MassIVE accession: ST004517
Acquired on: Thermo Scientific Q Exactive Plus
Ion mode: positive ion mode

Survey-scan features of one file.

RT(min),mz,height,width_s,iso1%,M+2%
10.84,581.3468,7.8e5,6,57,-
10.84,483.4969,6.4e5,4,-,-
10.84,480.0917,5.1e5,4,26,-
10.85,651.3735,3.3e6,5,70,-
10.85,642.8604,1.2e6,5,63,-
10.85,576.8215,8.4e5,6,59,-
10.85,634.3473,6.6e5,5,64,-
10.87,628.1466,2.7e6,3,-,-
10.87,627.8957,2.4e6,3,89,-
10.87,609.6286,2.1e6,5,39,-
10.87,506.1242,2.1e6,3,-,-
10.87,609.3780,1.8e6,6,73,-
10.87,505.9235,1.7e6,3,56,-
10.87,506.3246,1.7e6,3,-,-
10.87,619.6336,1.1e6,4,-,-
10.87,623.8903,1.0e6,4,-,-
10.87,628.6480,9.7e5,4,-,-
10.87,615.3770,9.3e5,5,-,-
10.87,591.1100,8.9e5,6,-,-
10.87,623.6394,8.4e5,4,93,-
10.87,590.8592,7.7e5,6,78,-
10.87,615.1260,7.6e5,4,84,-
10.87,611.1202,7.3e5,4,49,-
10.87,619.3833,7.3e5,3,102,-
10.87,499.3134,7.2e5,3,-,-
10.87,502.7190,7.2e5,3,-,-
10.87,610.8688,7.1e5,4,83,-
10.87,492.5030,6.9e5,4,-,-
10.87,506.5252,6.9e5,3,-,-
10.87,596.6084,6.5e5,5,77,-
10.87,495.9082,6.3e5,3,-,-
10.87,502.5180,5.9e5,3,-,-
10.87,489.0978,5.6e5,4,-,-
10.87,635.0597,5.2e5,6,103,-
10.87,492.3018,4.9e5,3,-,-
10.87,492.7036,4.9e5,4,-,-
10.87,502.9194,4.8e5,3,-,-
10.88,301.0704,9.9e5,4,-,-
10.88,605.3728,8.1e5,6,-,-
10.88,605.1211,6.9e5,6,95,-
10.88,601.1155,6.8e5,5,-,-
10.88,596.8591,6.7e5,5,57,-
10.88,592.6024,6.5e5,5,39,-
10.88,592.3516,6.1e5,5,58,-
10.88,600.8648,5.9e5,6,65,-
10.89,455.3513,1.9e6,3,29,-
10.89,1135.5516,1.8e6,4,65,21
10.89,601.8656,6.2e5,6,87,-
10.89,811.4465,5.7e5,4,-,-
10.89,437.3409,5.4e5,4,-,-
10.91,514.9293,2.3e6,4,-,-
10.91,639.1531,2.2e6,3,39,-
10.91,620.6351,1.9e6,6,-,-
10.91,514.7287,1.8e6,4,-,-
10.91,638.9024,1.7e6,3,83,-
10.91,620.3845,1.7e6,6,95,-
10.91,515.1299,1.6e6,3,-,-
10.91,626.3835,1.0e6,3,-,-
10.91,501.3082,9.8e5,3,-,-
10.91,515.3306,9.7e5,3,-,-
10.91,630.6401,9.5e5,3,-,-
10.91,634.8966,8.5e5,4,63,-
10.91,622.1266,8.4e5,3,47,-
10.91,511.5241,8.2e5,3,-,-
10.91,602.1166,8.0e5,6,45,-
10.91,504.7134,7.9e5,3,28,-
10.91,497.9031,7.9e5,3,-,-
10.91,616.3791,7.4e5,5,-,-
10.91,621.8753,7.3e5,3,77,-
10.91,611.8717,7.3e5,6,61,-
10.91,501.1074,7.3e5,3,23,-
10.91,634.6458,7.1e5,3,103,-
10.91,626.1328,7.0e5,4,99,-
10.91,621.1371,6.9e5,6,-,-
10.91,616.1279,6.7e5,6,77,-
10.91,612.1222,6.5e5,5,-,-
10.91,630.3891,6.4e5,4,90,-
10.91,511.3236,6.4e5,4,-,-
10.91,508.1189,6.3e5,4,-,-
10.91,511.7250,6.1e5,4,-,-
10.91,607.6147,6.0e5,5,79,-
10.91,603.6087,5.9e5,5,45,-
10.91,504.5127,5.9e5,3,-,-
10.91,501.5087,5.7e5,3,-,-
10.91,497.7022,5.5e5,4,-,-
10.91,507.9183,4.9e5,4,-,-
10.91,504.9141,4.8e5,3,-,-
10.91,501.7095,4.7e5,3,-,-
10.91,508.3199,4.7e5,4,-,-
10.92,673.3867,3.5e6,5,67,-
10.92,607.3477,2.0e6,6,23,-
10.92,664.8734,1.2e6,5,65,-
10.92,598.8344,8.9e5,5,55,-
10.92,656.3601,7.4e5,5,73,-
10.92,603.3577,5.4e5,5,70,-
10.92,590.3213,5.2e5,5,61,-
10.92,508.7194,5.0e5,6,-,-
10.93,257.1531,2.8e6,3,26,-
10.93,523.9351,1.6e6,4,-,-
10.93,649.9087,1.2e6,4,97,-
10.93,506.7083,1.0e6,4,-,-
10.93,510.1133,9.8e5,4,-,-
10.93,520.3293,9.1e5,4,-,-
10.93,645.9031,9.1e5,4,-,-
10.93,509.9125,8.2e5,4,-,-
10.93,613.1233,7.5e5,6,-,-
10.93,637.3900,7.5e5,4,-,-
10.93,513.5187,7.1e5,4,-,-
10.93,506.5074,7.1e5,5,-,-
10.93,632.8814,7.1e5,4,86,-
10.93,520.5298,7.0e5,3,-,-
10.93,641.6464,6.9e5,4,-,-
10.93,637.1390,6.9e5,4,83,-
10.93,633.1330,6.9e5,4,57,-
10.93,516.9236,6.6e5,4,-,-
10.93,641.3952,6.6e5,4,77,-
10.93,510.3136,6.5e5,4,-,-
10.93,645.6521,6.4e5,4,84,-
10.93,612.8725,6.2e5,6,92,-
10.93,506.9085,6.0e5,4,-,-
10.93,516.7232,6.0e5,4,-,-
10.93,513.3182,5.6e5,5,-,-
10.93,614.6150,5.4e5,4,-,-
10.93,632.1434,5.3e5,5,-,-
10.93,614.3648,5.2e5,4,69,-
10.93,513.2985,5.0e5,3,-,-
10.93,513.7192,4.9e5,4,-,-
10.93,517.1246,4.9e5,4,-,-
10.95,346.2584,2.5e6,4,20,-
10.95,523.7344,2.4e6,4,-,-
10.95,523.5336,1.8e6,4,-,-
10.95,650.1596,1.6e6,4,40,-
10.95,631.6416,1.5e6,5,-,-
10.95,631.3906,1.5e6,6,84,-
10.95,293.2108,1.1e6,4,-,-
10.95,524.1356,9.1e5,4,-,-
10.95,351.2138,8.1e5,4,-,-
10.95,275.2004,7.5e5,4,-,-
10.95,627.3854,7.3e5,5,-,-
10.95,508.9201,6.7e5,5,-,-
10.95,195.1377,6.6e5,5,-,-
10.95,623.1283,6.4e5,4,-,-
10.95,618.8721,6.3e5,4,41,-
10.95,520.1282,6.1e5,4,-,-
10.95,509.1208,5.2e5,4,-,-
10.95,235.1691,4.7e5,6,-,-
10.96,354.2482,1.1e6,10,20,-
10.96,503.0671,4.9e5,4,-,-
10.96,425.5852,4.8e5,5,79,-
10.96,337.2216,4.7e5,10,-,-
10.97,695.3996,3.0e6,4,71,-
10.97,532.5394,2.9e6,3,-,-
10.97,532.3389,2.4e6,3,-,-
10.97,532.7400,2.0e6,3,-,-
10.97,642.6480,1.5e6,4,39,-
10.97,518.9183,1.4e6,3,-,-
10.97,661.1661,1.3e6,3,-,-
10.97,658.3632,1.2e6,6,60,-
10.97,532.9406,1.2e6,3,-,-
10.97,660.9152,1.1e6,3,95,-
10.97,529.1345,1.1e6,3,-,-
10.97,686.8862,1.0e6,4,63,-
10.97,515.5131,9.2e5,3,-,-
10.97,642.3970,9.2e5,6,106,-
10.97,525.7291,9.2e5,3,-,-
10.97,522.3240,8.4e5,3,-,-
10.97,529.3353,8.4e5,3,-,-
10.97,519.1190,8.1e5,3,-,-
10.97,528.9337,7.9e5,3,-,-
10.97,623.8788,7.6e5,5,59,-
10.97,515.7140,7.5e5,3,-,-
10.97,525.9296,7.5e5,3,-,-
10.97,518.7175,7.5e5,4,-,-
10.97,644.1396,7.3e5,3,-,-
10.97,624.1297,7.0e5,6,38,-
10.97,522.1230,6.8e5,3,-,-
10.97,656.9092,6.4e5,3,-,-
10.97,656.6587,6.3e5,3,86,-
10.97,648.3963,6.3e5,4,-,-
10.97,525.5285,6.2e5,3,-,-
10.97,515.3125,6.1e5,4,-,-
10.97,517.9261,6.0e5,4,-,-
10.97,652.4021,5.9e5,3,80,-
10.97,652.6531,5.8e5,3,-,-
10.97,678.3731,5.7e5,4,80,-
10.97,522.5245,5.0e5,5,-,-
10.97,634.1349,5.0e5,5,-,-
10.97,638.3917,5.0e5,5,-,-
10.97,533.1414,4.9e5,3,-,-
10.97,643.8881,4.9e5,3,89,-
10.99,629.3605,1.9e6,5,-,-
10.99,517.7251,8.2e5,5,-,-
10.99,517.5246,6.7e5,6,-,-
10.99,620.8474,6.1e5,6,76,-
10.99,659.4027,5.1e5,4,-,-
11.00,541.3446,2.7e6,4,-,-
11.00,541.1438,2.0e6,4,-,-
11.00,541.5453,1.8e6,4,-,-
11.00,672.1725,1.0e6,4,-,-
11.00,527.7235,8.7e5,4,-,-
11.00,541.7458,8.5e5,4,-,-
11.00,537.9394,8.1e5,4,-,-
11.00,653.4039,7.2e5,5,103,-
11.00,531.1288,7.0e5,3,-,-
11.00,527.9239,6.9e5,4,-,-
11.00,538.1405,6.8e5,3,-,-
11.00,671.9213,6.8e5,4,103,-
11.00,537.7384,6.7e5,4,-,-
11.00,524.5190,6.7e5,4,-,-
11.00,527.5224,6.4e5,4,-,-
11.00,524.1174,6.0e5,4,-,-
11.00,635.1360,5.6e5,6,-,-
11.00,531.3294,5.4e5,4,-,-
11.00,530.9283,5.2e5,4,-,-
11.00,634.8854,5.1e5,5,60,-
11.01,653.6544,1.0e6,5,-,-
11.01,526.5303,1.0e6,4,-,-
11.01,524.3181,1.0e6,4,-,-
11.01,534.5339,8.4e5,4,-,-
11.01,526.3297,7.6e5,6,-,-
11.01,526.7311,7.1e5,5,-,-
11.01,202.2162,6.9e5,4,-,-
11.01,534.7350,6.0e5,4,-,-
11.01,649.3982,4.8e5,5,-,-
11.03,717.4124,2.2e6,4,76,-
11.03,680.3760,9.4e5,15,63,-
11.03,440.2604,7.8e5,5,78,-
11.03,683.1788,7.6e5,4,-,-
11.03,550.2846,7.4e5,4,-,-
11.03,546.5437,6.0e5,4,-,-
11.03,484.2860,5.6e5,6,86,-
11.03,708.8992,5.4e5,5,91,-
11.03,540.1347,5.0e5,4,-,-
11.04,550.1497,2.6e6,4,-,-
11.04,549.9490,2.0e6,4,-,-
11.04,550.3503,1.9e6,4,-,-
11.04,535.3353,1.1e6,5,-,-
11.04,550.5510,1.1e6,4,-,-
11.04,664.6609,9.9e5,4,41,-
11.04,546.7445,9.3e5,4,-,-
11.04,536.5284,9.0e5,4,36,-
11.04,535.1346,8.9e5,6,-,-
11.04,535.5363,8.8e5,5,-,-
11.04,317.0652,8.2e5,5,-,-
11.04,533.1232,8.1e5,3,-,-
11.04,536.7291,7.6e5,4,-,-
11.04,539.9340,7.4e5,4,-,-
11.04,533.3238,7.2e5,4,-,-
11.04,536.3274,7.1e5,4,51,-
11.04,543.3392,6.9e5,4,-,-
11.04,664.4102,6.8e5,7,95,-
11.04,642.8602,6.4e5,5,52,-
11.04,546.9454,6.3e5,4,-,-
11.04,532.9225,6.0e5,4,-,-
11.04,550.7516,5.7e5,3,-,-
11.04,543.5397,5.7e5,4,-,-
11.04,682.9280,5.6e5,4,89,-
11.04,535.7372,5.3e5,3,-,-
11.04,543.1389,5.2e5,4,-,-
11.04,539.7333,5.2e5,4,-,-
11.04,646.1427,5.0e5,5,-,-
11.04,547.1458,4.7e5,4,-,-
11.05,555.5499,8.4e5,4,-,-
11.05,555.3492,7.0e5,4,-,-
11.05,552.3451,5.6e5,4,-,-
11.05,548.9397,5.1e5,4,-,-
11.07,558.9553,2.4e6,4,-,-
11.07,559.1557,1.8e6,4,-,-
11.07,558.7545,1.7e6,4,-,-
11.07,544.1405,1.2e6,5,-,-
11.07,545.3337,1.0e6,4,34,-
11.07,559.3564,1.0e6,4,-,-
11.07,543.9399,8.9e5,6,-,-
11.07,541.9284,8.7e5,4,42,-
11.07,544.3417,8.2e5,5,-,-
11.07,542.1289,7.8e5,3,-,-
11.07,548.7392,7.1e5,3,-,-
11.07,552.1444,7.1e5,4,-,-
11.07,545.5345,7.1e5,4,-,-
11.07,545.1322,7.0e5,4,-,-
11.07,541.7275,6.5e5,4,-,-
11.07,551.9435,5.9e5,4,-,-
11.07,694.1854,5.9e5,4,-,-
11.07,555.7509,5.7e5,4,-,-
11.07,548.5385,5.3e5,4,-,-
11.07,675.6673,5.1e5,5,-,-
11.07,693.9344,5.0e5,4,89,-
11.07,530.5194,5.0e5,4,-,-
11.07,527.1145,5.0e5,4,-,-
11.07,540.7355,4.9e5,5,-,-
11.07,466.1964,4.8e5,3,-,-
11.07,555.9518,4.8e5,2,-,-
11.07,559.5573,4.7e5,3,-,-
11.08,498.9616,1.8e6,4,75,-
11.08,739.4253,1.7e6,5,84,-
11.08,702.3890,1.0e6,6,61,-
11.08,564.5563,8.1e5,4,-,-
11.08,493.2863,5.4e5,4,75,-
11.08,487.6106,5.2e5,4,68,-
11.08,244.1905,5.1e5,4,-,-
11.08,226.1799,4.8e5,4,-,-
11.09,567.7604,2.8e6,3,-,-
11.09,567.9609,2.0e6,4,-,-
11.09,567.5597,1.8e6,4,-,-
11.09,589.3008,1.6e6,6,33,-
11.09,552.9455,1.5e6,4,-,-
11.09,454.9357,1.4e6,4,59,-
11.09,673.3864,1.3e6,4,28,-
11.09,553.1465,1.3e6,3,-,-
11.09,554.1391,1.2e6,3,28,-
11.09,636.3498,1.2e6,7,54,-
11.09,568.1617,1.2e6,3,-,-
11.09,552.7450,1.2e6,4,-,-
11.09,564.3556,1.0e6,4,-,-
11.09,560.9500,9.0e5,3,-,-
11.09,554.3392,8.8e5,4,-,-
11.09,550.7336,8.7e5,3,45,-
11.09,564.1540,8.4e5,3,-,-
11.09,557.7452,8.1e5,3,-,-
11.09,553.9381,8.0e5,3,46,-
11.09,557.5447,7.5e5,4,56,-
11.09,557.3437,7.2e5,3,-,-
11.09,560.7489,7.1e5,3,-,-
11.09,550.5323,6.9e5,3,-,-
11.09,550.9341,6.6e5,4,-,-
11.09,561.1504,5.9e5,3,-,-
11.09,535.9190,5.8e5,3,-,-
11.09,664.8731,5.6e5,5,65,-
11.09,705.1916,5.6e5,3,-,-
11.09,686.6737,5.5e5,5,53,-
11.09,539.3262,5.5e5,5,-,-
11.09,564.7566,5.3e5,3,-,-
11.09,542.7304,5.1e5,4,-,-
11.09,443.5848,4.9e5,4,70,-
11.09,549.5403,4.9e5,5,-,-
11.09,549.3393,4.8e5,5,-,-
11.09,553.3475,4.7e5,4,-,-
11.11,355.2625,3.2e6,4,26,-
11.11,576.5656,2.6e6,4,-,-
11.11,466.3154,1.9e6,4,28,-
11.11,576.7661,1.8e6,4,-,-
11.11,426.3206,1.3e6,4,26,-
11.11,576.9669,1.2e6,4,-,-
11.11,562.9440,9.7e5,4,-,-
11.11,569.7552,9.3e5,3,-,-
11.11,573.3614,9.1e5,3,-,-
11.11,559.5391,8.9e5,3,-,-
11.11,566.5502,7.4e5,4,-,-
11.11,569.9556,7.4e5,4,-,-
11.11,572.9594,7.2e5,4,-,-
11.11,562.7431,6.9e5,4,-,-
11.11,566.1487,6.4e5,4,-,-
11.12,513.6371,2.4e6,4,77,-
11.12,576.3651,1.8e6,4,-,-
11.12,290.2685,1.5e6,3,-,-
11.12,761.4387,1.2e6,4,79,-
11.12,561.7513,1.2e6,5,-,-
11.12,561.5507,1.2e6,4,-,-
11.12,561.9521,1.2e6,4,-,-
11.12,573.1605,1.1e6,4,-,-
11.12,563.1451,8.2e5,4,-,-
11.12,724.4021,8.1e5,13,70,-
11.12,455.3511,7.7e5,4,-,-
11.12,559.7396,7.5e5,5,-,-
11.12,566.3498,7.5e5,4,-,-
11.12,502.2858,7.3e5,4,73,-
11.12,558.3480,6.4e5,5,-,-
11.12,496.6105,6.2e5,4,72,-
11.12,562.1533,6.2e5,4,-,-
11.12,507.9617,6.1e5,5,95,-
11.12,548.1296,5.8e5,3,-,-
11.12,569.5542,5.7e5,4,-,-
11.12,577.1681,5.1e5,3,-,-
11.12,559.3383,5.1e5,3,-,-
11.12,697.6803,5.0e5,4,-,-
11.12,559.9412,4.8e5,4,-,-
11.13,585.3708,2.0e6,3,-,-
11.13,585.5715,1.7e6,3,-,-
11.13,585.1702,1.4e6,3,-,-
11.13,585.7723,1.2e6,3,-,-
11.13,581.9656,1.1e6,3,-,-
11.13,582.1663,9.6e5,3,-,-
11.13,571.7496,8.5e5,3,38,-
11.13,287.2002,7.9e5,3,-,-
11.13,575.1549,7.7e5,4,48,79
11.13,581.7649,7.1e5,3,-,-
11.13,594.3111,7.1e5,4,-,-
11.13,568.3439,6.9e5,4,37,-
11.13,578.5601,6.7e5,3,-,-
11.13,578.7611,6.4e5,3,-,-
11.13,568.5452,6.4e5,3,-,-
11.13,571.9504,6.4e5,3,-,-
11.13,571.5480,6.4e5,4,-,-
11.13,463.9357,6.2e5,5,67,-
11.13,575.3560,6.1e5,3,-,-
11.13,458.2602,6.0e5,5,67,-
11.13,574.9538,4.8e5,4,-,-
11.13,578.3592,4.8e5,4,-,-
11.15,469.6111,1.9e6,5,65,-
11.15,570.5566,1.6e6,4,-,-
